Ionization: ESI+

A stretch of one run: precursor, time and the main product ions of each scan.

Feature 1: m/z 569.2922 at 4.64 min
# M/Z|Height
569.2937|1000
567.3157|320
567.3566|191
566.3756|138
415.2369|85
567.2458|80
241.1065|73
553.3484|69
567.4697|68
382.1957|67
535.3267|65
121.1048|63
367.1900|63
395.1937|59
157.1000|57
390.1577|57
409.2184|57
409.1824|55
80.0535|54
443.2408|54
513.2883|54
169.0899|52

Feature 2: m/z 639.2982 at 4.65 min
# M/Z|Height
639.2993|1000
637.3284|399
636.3857|354
637.3906|316
133.0849|172
107.0828|166
245.1332|150
395.2087|139
177.1071|131
249.1642|123
175.1004|121
527.2964|118
109.0650|115
155.0993|113
474.2917|113
322.1660|110
347.2152|102
193.0751|99
284.2130|99
301.2066|99
331.1972|99
335.1760|99

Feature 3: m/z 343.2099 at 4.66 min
# M/Z|Height
343.2059|1000
143.1069|150
131.0914|141
227.0805|128
119.0229|119
145.0947|119
81.0677|109
137.0900|97
280.1420|94
211.0492|91
341.2648|91
125.0979|88
221.0862|84
230.0739|84
287.1644|84
306.2924|84
330.0946|84
107.0855|78
240.2292|78
259.1434|78
341.3164|78
157.1020|75

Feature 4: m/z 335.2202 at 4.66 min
# M/Z|Height
335.2181|1000
333.1718|151
333.1994|144
315.1929|48
151.0893|34
223.0931|34
263.1785|34
183.1074|30
314.0784|30
121.0983|29
292.1419|29
263.0788|28
301.1178|28
127.1001|27
155.1003|26
275.1909|26
255.1384|25
184.9669|25
268.1368|24
279.2335|24
97.0991|23
135.1129|23

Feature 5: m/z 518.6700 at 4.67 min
# M/Z|Height
485.3267|1000
457.2950|986
89.0608|852
178.1145|784
501.3036|743
503.3324|730
515.9602|717
382.2081|703
502.2816|689
184.1213|662
343.1833|649
161.1088|608
87.0403|595
403.2123|595
483.2986|581
245.1543|568
459.2607|568
515.2521|568
312.1620|514
227.1297|500
260.1752|500
319.1832|486

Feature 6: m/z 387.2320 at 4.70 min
# M/Z|Height
387.2324|1000
201.0928|94
159.1140|80
368.1544|68
227.1759|66
369.3131|66
385.2353|66
117.0701|62
233.1272|62
267.1416|60
331.2024|60
200.1090|58
275.1747|58
371.1337|58
125.0900|56
275.2311|54
289.1720|54
297.6764|54
216.1267|52
109.0983|50
315.1481|50
259.0946|48

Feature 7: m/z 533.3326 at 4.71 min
# M/Z|Height
531.3010|1000
345.2230|602
515.3138|491
373.2228|482
387.2383|440
189.1113|435
143.1045|412
125.0951|366
217.1450|356
374.2262|352
184.0707|329
417.2327|324
355.2116|301
319.1835|287
259.1720|282
391.2086|278
126.1003|269
131.0895|250
185.0815|250
107.0826|245
309.1897|241
497.3198|232

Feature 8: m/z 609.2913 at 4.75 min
# M/Z|Height
609.2887|1000
607.3365|326
133.0853|182
89.0592|149
177.1094|141
606.3919|121
606.3193|92
607.2612|90
125.0914|86
227.1274|85
101.0479|82
87.0457|80
109.0628|76
595.3011|74
607.4053|70
409.2188|68
181.0791|62
263.0789|62
217.1215|60
557.3533|59
573.3211|59
425.2173|55

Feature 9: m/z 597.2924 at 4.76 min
# M/Z|Height
597.2896|1000
595.3091|271
594.3479|144
133.0790|83
595.2491|81
191.1333|73
177.1100|66
87.0419|62
409.2198|60
227.1428|56
385.1884|56
349.2143|55
437.2242|55
123.0788|52
253.1902|51
409.1665|51
133.1028|50
336.1307|47
356.1622|47
424.2041|47
267.1192|46
153.1264|45

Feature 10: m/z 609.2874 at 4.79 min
# M/Z|Height
609.2932|1000
607.3374|386
607.2841|255
177.1081|237
279.1535|201
607.3900|199
305.1725|145
133.0853|143
89.0586|138
605.4014|138
191.1275|136
519.3259|126
107.0840|124
245.0651|119
280.1602|119
577.3428|119
606.3463|117
173.0899|115
213.1199|112
323.1900|112
333.1641|110
174.1298|108

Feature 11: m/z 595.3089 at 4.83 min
# M/Z|Height
595.3118|1000
593.3346|267
409.2229|122
592.3005|117
133.0856|94
177.1104|77
592.3633|66
435.2003|62
418.2201|59
89.0542|57
268.1566|50
593.2676|50
173.1270|48
173.1049|46
209.0822|46
593.4291|46
109.0716|45
557.3232|45
396.2668|44
221.1499|43
303.1334|43
368.2161|43

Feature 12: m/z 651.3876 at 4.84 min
# M/Z|Height
651.3931|1000
649.3554|488
648.3947|230
184.0714|158
221.1387|153
649.0564|131
153.0896|129
333.2028|129
177.1101|125
268.1350|123
631.3670|118
381.1913|116
347.1816|114
511.2296|114
101.0949|112
405.2376|112
463.2382|109
493.2326|109
453.2389|107
475.2484|107
89.0566|103
99.0778|103

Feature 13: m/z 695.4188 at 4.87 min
# M/Z|Height
695.4167|1000
693.4059|301
692.3403|139
692.7384|120
123.0839|110
184.0713|108
309.1720|106
693.3464|106
269.2130|102
151.0757|100
377.8708|100
239.1430|95
133.0826|91
381.1866|91
193.0831|89
692.4538|89
365.2639|85
125.0838|81
175.0992|81
295.1877|81
434.2674|79
191.1033|75

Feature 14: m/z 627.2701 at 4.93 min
# M/Z|Height
624.3065|1000
625.3124|536
627.2692|479
624.0349|448
623.3016|222
439.1632|201
133.0847|180
227.1293|120
245.0720|110
625.4088|104
173.1135|93
177.1099|93
125.0939|91
89.0590|81
141.0866|80
624.1108|80
227.0613|78
275.1664|78
105.0671|75
229.9121|73
175.0940|72
326.1777|70

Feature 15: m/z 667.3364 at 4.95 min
# M/Z|Height
667.3306|1000
665.3458|361
665.3884|260
664.4055|175
221.1354|166
616.3840|153
239.1492|151
89.0613|147
133.0826|144
213.1080|138
173.0954|133
293.1390|133
335.2185|129
182.1223|116
184.1191|114
290.1744|105
639.3604|94
212.1348|92
487.3099|90
231.1428|88
327.1136|88
117.0469|83

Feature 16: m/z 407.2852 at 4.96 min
# M/Z|Height
407.2863|1000
405.2730|195
135.1152|125
122.0405|107
388.2108|107
123.1048|104
123.0791|101
169.0790|101
318.1555|101
154.0610|98
225.1519|98
97.0237|94
193.1194|94
199.1039|94
212.2086|94
382.1790|94
273.0999|91
405.2211|91
390.1812|88
371.2037|82
133.0814|79
177.1262|79

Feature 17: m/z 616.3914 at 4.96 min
# M/Z|Height
613.2870|1000
540.0056|642
227.1276|566
455.9903|566
613.3382|562
614.2938|547
475.9921|491
89.0584|475
133.0847|464
115.0703|396
393.9671|355
558.0045|347
245.9344|339
274.9311|332
597.3163|332
269.9337|321
425.1840|317
246.9288|291
471.1874|287
247.9281|283
351.9587|275
415.2344|268

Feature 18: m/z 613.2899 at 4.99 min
# M/Z|Height
613.2959|1000
611.3436|383
611.3052|322
263.0778|277
425.1824|253
426.1905|228
245.0692|223
227.1273|169
227.0590|160
173.1160|153
177.1112|148
247.8176|127
373.2237|124
191.1125|122
301.1030|122
610.3490|122
203.1120|120
277.1648|120
246.0791|117
417.2264|117
327.1702|115
325.2071|108

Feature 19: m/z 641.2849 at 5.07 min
# M/Z|Height
641.2855|1000
453.1794|475
227.1286|368
227.0603|276
639.3308|245
263.0844|162
245.0685|144
228.1310|140
471.1943|128
301.0955|123
639.4095|123
383.2059|108
189.1086|103
415.1618|95
454.1819|84
625.3277|80
638.3674|79
133.0863|73
279.2102|71
191.1248|70
469.2491|68
195.1026|67

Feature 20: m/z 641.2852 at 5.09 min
# M/Z|Height
641.2842|1000
453.1779|448
245.0677|279
227.1258|233
639.3690|221
133.0848|188
89.0584|183
454.1800|158
638.4018|137
455.2172|127
227.0565|118
471.1901|112
623.3400|100
166.0881|81
397.1536|80
209.0490|75
193.0864|71
453.3256|71
99.0433|67
483.3090|67
141.0862|63
469.2582|62

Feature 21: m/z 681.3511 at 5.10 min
# M/Z|Height
681.3495|1000
679.4571|404
679.3804|197
678.4270|140
227.1261|124
679.3300|94
133.0867|91
335.2377|88
493.2347|85
677.9183|80
305.1407|79
539.3060|78
250.1612|74
203.1064|69
323.2118|64
207.1131|63
147.1185|59
177.1163|59
134.0829|56
173.1157|56
368.2082|56
463.2281|56

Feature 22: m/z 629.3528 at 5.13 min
# M/Z|Height
626.3191|1000
627.3752|425
627.3441|401
227.1269|295
441.2471|208
387.2383|195
133.0838|174
611.3430|172
626.3851|172
469.2370|164
151.1110|150
263.1491|137
131.0694|132
115.0717|129
259.1633|129
153.0896|124
415.2275|124
437.2159|119
537.3282|119
577.3846|119
613.3671|116
351.2039|113

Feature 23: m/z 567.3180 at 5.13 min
# M/Z|Height
567.3193|1000
565.3525|447
564.3581|362
564.3278|217
99.0795|171
177.1145|143
175.1099|141
213.1031|141
399.2472|138
565.2496|136
142.0536|129
209.1182|122
209.1480|117
249.1447|108
89.0553|106
113.0581|106
115.0714|101
547.3159|101
495.2833|99
291.1953|94
375.1907|94
133.0847|92

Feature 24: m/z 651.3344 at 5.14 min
# M/Z|Height
651.3348|1000
649.3495|330
649.3857|260
465.2726|219
89.0574|208
141.0871|184
648.3152|172
409.2230|164
217.1242|158
163.1062|155
237.1415|149
339.2065|146
365.1915|137
377.1882|135
495.2585|126
177.1119|120
249.0989|120
335.2101|120
184.0722|117
133.0819|114
190.1215|114
240.1494|114

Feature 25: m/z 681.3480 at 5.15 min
# M/Z|Height
681.3439|1000
679.4625|926
679.3652|256
679.4122|250
679.3292|225
678.4288|220
184.0726|174
249.1663|174
121.0999|155
333.1563|123
117.0916|117
206.1316|117
115.0748|114
133.0883|114
227.1313|112
155.1071|110
241.1365|108
89.0567|102
506.9801|100
179.1082|97
215.1252|97
181.1254|95

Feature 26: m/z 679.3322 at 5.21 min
# M/Z|Height
679.3372|1000
677.3922|618
677.4357|475
677.3221|213
103.0739|186
133.0852|174
675.4166|162
676.4153|162
253.1574|155
676.3771|153
676.7424|153
184.0700|150
437.2087|150
204.1357|143
665.3707|133
335.2254|131
677.0792|126
99.0798|116
453.2762|114
177.1107|111
676.4915|111
213.1184|109

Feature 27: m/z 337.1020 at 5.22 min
# M/Z|Height
335.2168|1000
337.1024|639
211.2115|60
174.9892|57
298.1445|57
151.1104|55
292.1172|55
266.0432|53
166.0508|52
213.1193|50
221.1179|50
139.0745|47
146.1038|45
155.0086|43
157.0987|43
249.1524|42
293.0647|42
319.2289|42
169.1204|40
301.1384|40
115.0739|38
139.1091|38

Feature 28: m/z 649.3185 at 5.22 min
# M/Z|Height
649.3195|1000
647.4084|280
647.3428|220
133.0860|193
228.1294|121
119.0835|120
113.0590|118
143.1059|115
115.0688|110
151.1101|87
221.1418|87
227.1274|84
336.2316|84
646.4006|84
171.1110|82
89.0584|80
335.1817|79
646.4520|79
125.0918|77
199.1186|77
224.1247|75
205.1586|72

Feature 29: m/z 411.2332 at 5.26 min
# M/Z|Height
411.2379|1000
119.0860|143
161.1290|125
382.2317|120
277.0042|112
171.1020|99
191.1028|96
183.1056|94
408.3146|88
201.1444|86
126.0581|83
184.0683|81
325.2887|75
357.2318|75
165.1246|73
115.0852|70
120.9230|70
199.1353|70
151.0863|65
155.1452|65
266.1475|65
393.2483|65

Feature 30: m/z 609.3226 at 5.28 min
# M/Z|Height
609.3271|1000
607.3063|647
607.3842|363
606.4466|282
177.1113|207
606.3998|202
606.3336|186
421.2218|181
435.1981|159
427.3601|154
426.3142|144
209.1232|131
225.1505|121
189.1237|118
538.3086|113
245.1335|111
102.0713|108
263.0786|108
213.1071|106
135.0784|98
559.3349|98
299.2201|91

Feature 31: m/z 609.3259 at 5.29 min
# M/Z|Height
607.3098|1000
609.3251|819
426.3183|342
607.3571|328
89.0594|230
606.4392|167
177.1105|156
173.1196|147
133.0884|143
154.0874|143
427.3353|136
606.3387|136
227.1264|130
421.2245|130
605.3837|123
606.3976|123
425.2425|109
125.0934|107
167.1075|105
397.3167|100
444.3365|100
381.2233|98

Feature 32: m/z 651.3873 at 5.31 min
# M/Z|Height
651.3860|1000
649.4495|354
649.3589|248
463.2801|131
147.0966|112
133.0880|101
377.1784|100
267.1657|92
335.2233|88
89.0588|83
177.1107|82
631.3265|74
648.3765|74
199.1417|73
447.2851|73
447.2548|68
648.8876|65
649.5259|65
87.0431|62
191.1291|60
244.1224|60
441.2420|60

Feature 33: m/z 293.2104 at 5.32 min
# M/Z|Height
272.1443|1000
185.0783|954
208.1274|864
274.1683|818
205.0920|795
179.1080|750
230.1479|727
81.0702|705
190.1353|682
225.1106|659
291.1325|659
135.0792|637
241.1495|545
147.1149|523
213.1173|523
241.0741|500
171.1150|477
247.1024|477
257.0924|477
277.1671|455
282.1736|455
85.1019|432

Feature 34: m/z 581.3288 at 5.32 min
# M/Z|Height
581.3290|1000
579.3434|383
578.3389|195
267.1548|171
422.2274|135
409.2185|131
579.2908|116
393.2272|105
413.2339|84
269.1133|81
215.1476|79
423.2390|72
177.1113|71
235.2092|69
484.6870|69
527.3856|69
579.8104|60
164.1306|59
175.0922|59
317.2178|59
379.2003|59
403.2260|59

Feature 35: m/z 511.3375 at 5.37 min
# M/Z|Height
511.3435|1000
509.2819|187
113.0677|100
209.1499|94
263.1605|77
125.0959|73
133.1036|64
184.0702|64
509.3304|64
104.0318|61
281.2977|56
188.0724|55
232.1191|55
327.1955|55
191.0128|53
494.2850|52
200.1204|50
160.0728|49
289.2104|49
241.1981|46
320.1669|46
427.2222|44

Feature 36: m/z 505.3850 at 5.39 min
# M/Z|Height
505.3872|1000
350.3164|841
503.3433|235
225.0948|167
351.3172|105
121.0996|66
107.0880|60
155.0999|53
173.1323|53
350.2718|52
226.1049|49
336.1508|39
175.1425|37
236.1994|36
157.1253|32
268.1490|32
167.1026|30
429.2080|30
502.3077|30
502.3397|30
263.1300|29
391.2567|29

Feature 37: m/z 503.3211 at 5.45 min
# M/Z|Height
350.3165|1000
503.3207|833
501.3389|493
225.0969|463
351.3210|427
501.2822|314
500.3075|167
181.0758|157
156.0782|123
165.0904|118
308.1809|110
201.1610|105
195.1024|103
270.2179|98
173.1194|96
203.1194|96
318.2144|96
500.2630|96
249.1889|93
299.1525|91
355.7105|91
500.3779|88

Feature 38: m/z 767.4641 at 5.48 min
# M/Z|Height
767.4691|1000
765.4381|195
765.4086|185
765.4899|121
353.2277|88
579.3454|81
764.4229|79
714.4178|72
595.3255|61
231.1537|58
565.3104|57
167.0665|47
211.0919|47
498.2063|47
175.1108|46
437.2188|46
510.7835|46
119.0513|45
742.4698|45
752.3782|45
423.1937|44
511.3442|44

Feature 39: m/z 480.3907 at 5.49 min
# M/Z|Height
480.3922|1000
350.3168|494
351.3178|181
477.2872|137
89.0598|122
478.4101|118
200.1008|105
281.3029|69
410.1560|67
199.1731|61
478.2313|58
133.0811|51
199.1241|49
113.0550|48
240.2647|47
166.0978|46
282.2694|46
368.3190|46
283.1697|36
338.6550|36
478.3492|35
279.1523|34

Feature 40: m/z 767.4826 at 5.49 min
# M/Z|Height
767.4747|1000
765.4318|511
764.4249|267
271.1388|130
124.0814|114
635.4319|103
125.0939|75
282.2784|71
342.2054|68
311.2116|66
332.1910|66
351.1782|66
591.3708|64
227.1985|62
242.1565|62
639.3530|62
148.1227|60
412.2285|60
540.8412|60
559.3137|60
579.3528|60
171.0728|59

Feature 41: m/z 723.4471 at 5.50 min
# M/Z|Height
723.4484|1000
227.1281|242
721.4550|217
133.0850|214
721.3904|210
721.4316|208
89.0595|149
184.0737|149
145.1039|138
720.4418|138
691.4159|126
153.0990|121
703.4276|107
187.1108|103
324.2144|103
87.0442|96
177.0918|96
546.1426|93
708.3746|86
720.5029|84
477.2641|82
693.4398|82

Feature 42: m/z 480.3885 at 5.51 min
# M/Z|Height
480.3895|1000
350.3149|739
478.4072|149
200.1006|98
281.2990|70
240.2556|58
351.3210|48
207.1202|46
368.3241|44
109.0259|43
282.2801|42
131.0840|41
199.1706|40
405.1565|40
282.2937|38
477.3004|38
225.1305|35
478.2824|34
153.0568|33
169.1378|30
235.1724|30
199.1199|27

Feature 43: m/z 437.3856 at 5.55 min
# M/Z|Height
437.3851|1000
157.0966|139
435.3175|101
435.3702|97
155.0796|36
435.2240|24
114.0535|24
158.0934|21
121.0991|20
119.0871|15
281.3020|15
419.3348|15
177.1150|14
293.2096|14
177.0223|13
327.6599|12
341.1601|12
387.0450|11
139.0873|11
365.1353|11
333.1887|10
282.2810|10

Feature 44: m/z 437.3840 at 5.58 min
# M/Z|Height
437.3849|1000
157.0964|139
435.3234|114
435.3654|106
435.2720|63
158.1044|30
89.0583|29
155.0821|22
193.1211|15
139.0897|14
421.2946|13
133.1013|12
321.1394|12
170.0654|11
200.1377|11
167.1099|10
350.3124|10
351.3191|10
140.0884|10
419.3008|10
417.2929|10
421.2010|9

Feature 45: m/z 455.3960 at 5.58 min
# M/Z|Height
455.3941|1000
282.2768|536
156.1077|170
157.0965|154
295.2283|124
131.0828|115
453.2146|113
235.2026|102
453.3250|102
323.1960|99
326.3320|99
221.1395|93
174.1208|91
452.3682|91
85.0242|88
113.0681|85
359.2236|85
393.2546|85
125.0675|82
206.1284|82
217.8058|82
365.2840|82

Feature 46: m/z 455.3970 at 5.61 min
# M/Z|Height
455.3957|1000
282.2770|258
157.0938|164
174.1214|101
410.1747|76
217.1625|67
453.3684|64
89.0482|55
95.0842|52
227.1236|49
453.2957|49
425.2553|48
240.1554|45
283.2848|44
151.0737|41
114.0517|40
453.3286|39
199.1395|38
187.1572|37
396.2397|37
151.1477|36
328.1469|36

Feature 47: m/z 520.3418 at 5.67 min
# M/Z|Height
184.0742|1000
518.3149|190
86.0952|140
83.0876|111
185.0760|111
503.3371|106
517.2975|103
517.3456|103
165.1288|100
310.1969|98
265.1682|90
425.2343|90
163.0406|87
188.1071|87
375.1980|87
417.7850|87
247.1515|84
338.8567|84
486.3232|84
205.1314|82
419.2171|82
123.0868|79

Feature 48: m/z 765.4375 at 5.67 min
# M/Z|Height
765.4404|1000
227.2003|230
763.3984|215
437.2198|183
537.3530|139
763.4650|131
762.4575|128
383.1616|126
668.3745|123
173.0854|107
365.1532|105
463.2462|94
592.3489|94
592.8564|94
682.7238|92
762.4078|92
294.1230|86
85.0639|84
385.2941|84
415.2348|84
531.3226|81
193.1060|79

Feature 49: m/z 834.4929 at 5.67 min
# M/Z|Height
834.4850|1000
832.4955|224
832.0087|212
832.4544|206
782.3657|187
832.9799|181
831.4809|178
227.2013|172
465.3325|156
581.3531|156
341.1632|147
751.5209|144
290.1551|138
377.2381|129
830.5040|129
831.4382|129
235.1451|126
801.4907|117
802.4602|117
309.1606|114
610.4188|114
349.1971|110

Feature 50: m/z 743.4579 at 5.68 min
# M/Z|Height
227.1273|1000
741.4196|848
415.2274|787
707.4394|533
293.2097|477
569.3364|365
189.1117|345
397.2214|345
227.2044|340
740.3965|330
740.4438|310
171.0989|289
437.2679|279
521.2859|264
555.3387|259
227.0753|244
608.3512|239
725.4363|239
125.0884|234
117.0891|228
689.4164|228
399.2355|223

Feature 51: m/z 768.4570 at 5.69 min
# M/Z|Height
765.4487|1000
766.4497|490
768.4471|383
227.2011|304
437.2173|256
133.0826|231
291.1475|149
766.3640|149
666.3746|138
383.1500|132
117.0930|127
757.9321|127
175.1318|124
344.3548|121
664.0751|121
765.9426|121
371.1627|107
437.3754|107
399.2918|99
751.4045|99
141.0920|93
227.1331|90

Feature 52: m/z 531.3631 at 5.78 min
# M/Z|Height
531.3623|1000
529.3545|817
227.1285|378
163.1133|361
209.1203|289
529.3103|261
130.0932|228
179.0673|228
413.2749|200
529.4405|200
209.0689|194
395.3262|194
514.1837|194
529.2506|194
241.1163|189
513.2977|183
416.2369|178
159.1136|172
432.1913|167
93.0694|161
191.1446|161
155.0959|150

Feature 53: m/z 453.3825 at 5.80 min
# M/Z|Height
453.3771|1000
282.2766|767
283.2921|376
157.0961|347
451.2969|325
113.0684|270
451.3595|223
156.0792|208
174.1250|204
125.0606|186
430.2103|179
215.1788|142
173.0944|139
189.1020|120
419.1782|120
430.7861|120
240.9848|117
433.1964|113
136.1144|109
366.2227|109
114.0893|106
175.1444|106

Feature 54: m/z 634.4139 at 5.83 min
# M/Z|Height
454.3491|1000
154.0845|631
455.3561|473
142.0843|471
436.3423|229
632.4116|196
472.3681|193
632.3835|183
97.0966|176
631.3901|145
188.1077|142
454.4026|140
145.0503|137
187.1100|132
298.1720|115
155.0696|112
177.1108|109
473.3737|109
617.4139|107
337.2498|102
147.1151|97
294.2165|97

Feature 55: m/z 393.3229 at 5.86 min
# M/Z|Height
393.3211|1000
153.0712|55
349.2986|49
233.0620|44
391.2230|38
341.2058|35
115.0487|32
165.0757|31
181.1045|29
196.0943|29
201.1235|29
255.2291|29
95.0488|28
109.0590|28
187.1484|27
83.0837|26
113.0693|26
183.1203|26
121.1008|24
217.0707|24
161.0896|23
260.1741|23

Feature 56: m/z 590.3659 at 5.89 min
# M/Z|Height
590.3616|1000
307.2627|197
308.2658|181
588.3835|169
587.3862|139
177.1125|132
89.0586|114
135.1140|78
227.1263|73
583.3268|66
293.2047|64
411.3568|64
155.1093|63
161.1313|63
318.2062|63
375.2104|63
399.2151|63
221.1397|61
277.0118|61
351.2961|61
446.2415|61
578.5535|61

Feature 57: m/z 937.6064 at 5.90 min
# M/Z|Height
937.6085|1000
325.3217|74
933.6612|24
393.3163|19
307.2617|15
326.3199|14
934.5816|14
935.5177|14
935.6384|13
109.0668|12
933.5620|11
354.6765|11
121.1021|10
123.1181|10
307.1460|9
639.3525|9
729.5776|9
898.5703|9
934.6767|9
308.2708|8
321.2308|8
547.3344|8

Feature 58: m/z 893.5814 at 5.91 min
# M/Z|Height
893.5807|1000
325.3199|68
326.3220|33
889.6234|32
890.6363|24
595.3288|12
308.2661|10
779.4796|10
891.5615|10
184.0683|9
889.5305|9
123.0379|8
350.6712|8
177.1107|7
269.1366|7
875.6432|7
891.0635|7
795.5536|6
876.5364|6
890.4904|6
891.4758|6
141.0869|6

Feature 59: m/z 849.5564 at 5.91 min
# M/Z|Height
849.5559|1000
325.3212|52
845.5198|29
847.6111|19
847.5348|19
735.4498|17
847.4442|16
845.6057|15
133.0984|13
326.3329|12
307.2520|12
210.1016|12
308.2658|11
846.4843|11
847.3807|11
282.2633|11
289.1772|9
115.0784|9
512.3087|9
545.4154|9
830.4220|9
846.5806|9

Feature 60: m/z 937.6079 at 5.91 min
# M/Z|Height
937.6071|1000
325.3210|93
933.6586|33
823.5005|30
307.2628|27
326.3203|13
133.0878|13
934.5568|13
227.1290|12
567.2912|12
253.1206|11
640.3568|11
768.8687|11
393.3228|11
271.2149|11
222.1484|10
369.1907|10
934.6043|9
935.5321|9
935.6578|9
385.1840|9
595.3077|9

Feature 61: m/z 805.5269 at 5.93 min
# M/Z|Height
805.5292|1000
325.3192|43
801.5717|20
802.4231|19
326.3163|18
433.1970|17
783.4683|15
691.4135|14
785.4185|13
803.4587|13
177.1154|12
282.2937|12
802.5170|12
619.3253|11
621.3644|11
634.4142|11
801.4279|11
803.5041|11
508.7756|10
754.4867|10
214.1344|10
215.0933|10

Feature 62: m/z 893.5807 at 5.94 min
# M/Z|Height
893.5814|1000
325.3199|97
889.5485|35
890.6236|33
889.6284|28
307.2618|20
891.5251|20
385.1798|20
721.4142|20
308.2657|20
326.3224|19
710.4522|18
779.4573|17
781.5124|17
891.5922|16
499.2910|15
890.5718|15
715.4335|15
778.1048|13
309.2657|13
181.0348|12
233.1836|12

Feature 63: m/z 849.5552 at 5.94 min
# M/Z|Height
849.5553|1000
325.3232|108
846.5231|23
307.2578|20
551.3011|19
228.1272|16
326.3244|15
846.5889|15
133.0800|15
611.7477|14
845.4488|14
170.0381|13
845.6010|13
835.4143|11
845.4999|11
84.0882|11
437.3098|10
519.3377|10
552.3441|10
665.3656|10
680.4160|10
847.5266|10
